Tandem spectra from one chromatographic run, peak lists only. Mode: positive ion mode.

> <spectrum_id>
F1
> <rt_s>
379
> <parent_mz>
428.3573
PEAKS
- 81.061[3]
- 129.052[3]
- 241.082[2]
- 249.264[2]
- 309.279[31]
- 310.279[9]
- 324.325[100]
- 325.328[24]
- 326.330[3]
- 341.265[2]
- 367.380[3]
- 383.226[2]
- 408.044[3]
- 424.906[2]
- 426.360[5]

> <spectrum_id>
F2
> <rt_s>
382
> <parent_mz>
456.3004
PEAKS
- 81.029[18]
- 117.091[100]
- 135.098[20]
- 175.133[73]
- 190.148[16]
- 233.176[41]
- 234.175[32]
- 250.183[13]
- 251.189[14]
- 273.166[13]
- 284.871[14]
- 291.216[38]
- 299.066[13]
- 303.368[15]
- 359.866[13]
- 415.177[13]
- 416.207[20]
- 434.223[48]
- 435.220[21]
- 441.180[15]
- 444.242[17]
- 447.289[17]

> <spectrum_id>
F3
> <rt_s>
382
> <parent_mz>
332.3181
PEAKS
- 91.055[24]
- 102.051[13]
- 167.026[13]
- 185.145[11]
- 227.095[12]
- 240.267[100]
- 241.269[13]
- 285.135[11]
- 294.885[10]
- 295.302[12]
- 313.201[11]
- 315.243[11]
- 327.165[16]
- 330.336[13]

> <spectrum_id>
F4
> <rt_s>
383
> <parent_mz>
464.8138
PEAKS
- 107.084[25]
- 117.092[42]
- 124.120[29]
- 133.074[28]
- 157.099[35]
- 175.127[100]
- 186.118[26]
- 203.112[42]
- 231.092[38]
- 273.167[50]
- 281.175[31]
- 291.215[43]
- 310.187[31]
- 323.864[30]
- 329.682[25]
- 330.087[28]
- 389.177[25]
- 405.211[25]
- 405.276[26]
- 435.260[26]
- 447.300[31]
- 463.301[64]

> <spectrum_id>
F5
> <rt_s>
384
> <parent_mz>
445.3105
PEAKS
- 87.047[41]
- 101.094[35]
- 115.074[24]
- 117.092[100]
- 175.109[15]
- 175.134[71]
- 180.084[17]
- 230.087[18]
- 233.173[57]
- 255.228[20]
- 270.070[27]
- 284.129[18]
- 291.215[29]
- 307.173[21]
- 319.195[16]
- 331.340[19]
- 347.878[16]
- 350.836[19]
- 375.209[15]
- 425.324[15]
- 443.210[15]
- 445.316[15]

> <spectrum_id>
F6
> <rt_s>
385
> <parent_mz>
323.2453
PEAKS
- 95.047[100]
- 98.985[74]
- 127.112[80]
- 167.142[26]
- 175.108[78]
- 185.152[99]
- 200.898[100]
- 289.178[69]
- 307.195[55]
- 321.238[73]

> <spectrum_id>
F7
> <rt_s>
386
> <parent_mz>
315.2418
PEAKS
- 93.063[11]
- 96.087[17]
- 97.099[18]
- 109.101[21]
- 121.098[15]
- 125.094[12]
- 129.087[11]
- 135.121[33]
- 149.058[34]
- 149.133[38]
- 150.139[16]
- 156.099[9]
- 167.144[12]
- 205.196[100]
- 206.203[25]
- 223.205[91]
- 241.216[54]
- 269.126[19]
- 279.225[13]
- 297.242[44]
- 311.981[13]
- 313.212[13]

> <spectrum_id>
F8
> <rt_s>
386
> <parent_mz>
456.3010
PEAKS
- 81.030[52]
- 99.079[31]
- 117.091[100]
- 175.132[94]
- 191.025[31]
- 197.115[34]
- 221.133[30]
- 233.171[99]
- 261.121[33]
- 284.189[31]
- 291.213[35]
- 347.792[35]
- 363.735[32]
- 371.237[52]
- 389.253[90]
- 415.179[31]
- 435.255[34]
- 439.198[49]
- 439.302[32]
- 440.906[33]
- 447.300[69]
- 453.225[34]

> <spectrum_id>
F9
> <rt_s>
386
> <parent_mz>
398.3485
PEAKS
- 97.103[3]
- 104.057[3]
- 111.077[3]
- 147.117[3]
- 157.030[3]
- 177.163[3]
- 191.182[3]
- 235.092[4]
- 241.084[3]
- 271.053[3]
- 271.161[7]
- 296.288[4]
- 297.172[12]
- 309.279[100]
- 310.283[24]
- 315.185[9]
- 337.398[4]
- 339.267[4]
- 353.201[3]
- 377.183[3]
- 383.238[3]
- 383.313[3]

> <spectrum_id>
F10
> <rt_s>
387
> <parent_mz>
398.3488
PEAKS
- 97.099[3]
- 127.077[3]
- 168.142[3]
- 182.934[5]
- 183.079[3]
- 255.260[3]
- 271.152[3]
- 297.168[2]
- 303.284[5]
- 305.087[3]
- 309.277[100]
- 309.380[3]
- 309.907[2]
- 310.277[24]
- 315.187[4]
- 318.674[3]
- 341.174[3]
- 357.231[3]
- 357.868[3]
- 364.898[5]
- 367.197[3]
- 383.254[2]

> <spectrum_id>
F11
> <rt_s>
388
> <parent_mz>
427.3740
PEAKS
- 117.091[3]
- 142.944[3]
- 151.145[3]
- 249.129[3]
- 267.162[2]
- 324.324[100]
- 325.325[20]
- 326.351[2]
- 411.502[3]
- 424.745[3]
- 425.293[2]

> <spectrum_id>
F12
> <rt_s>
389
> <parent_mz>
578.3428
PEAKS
- 89.056[22]
- 133.083[24]
- 163.074[13]
- 177.110[20]
- 269.159[19]
- 275.861[18]
- 291.200[13]
- 300.869[21]
- 341.244[13]
- 371.204[19]
- 398.228[15]
- 401.721[17]
- 406.812[15]
- 444.684[13]
- 449.274[15]
- 525.953[13]
- 546.334[19]
- 575.365[25]
- 575.410[100]
- 575.875[30]
- 576.355[22]
- 576.416[51]

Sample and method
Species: Homo sapiens
Mass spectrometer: maXis
Method: C18 reverse phase, ESI positive, maXis
Extract: ethanol-water 1:1
Material: facial skin swab
Clinical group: healthy
Data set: Shiseido skin samples
Accession: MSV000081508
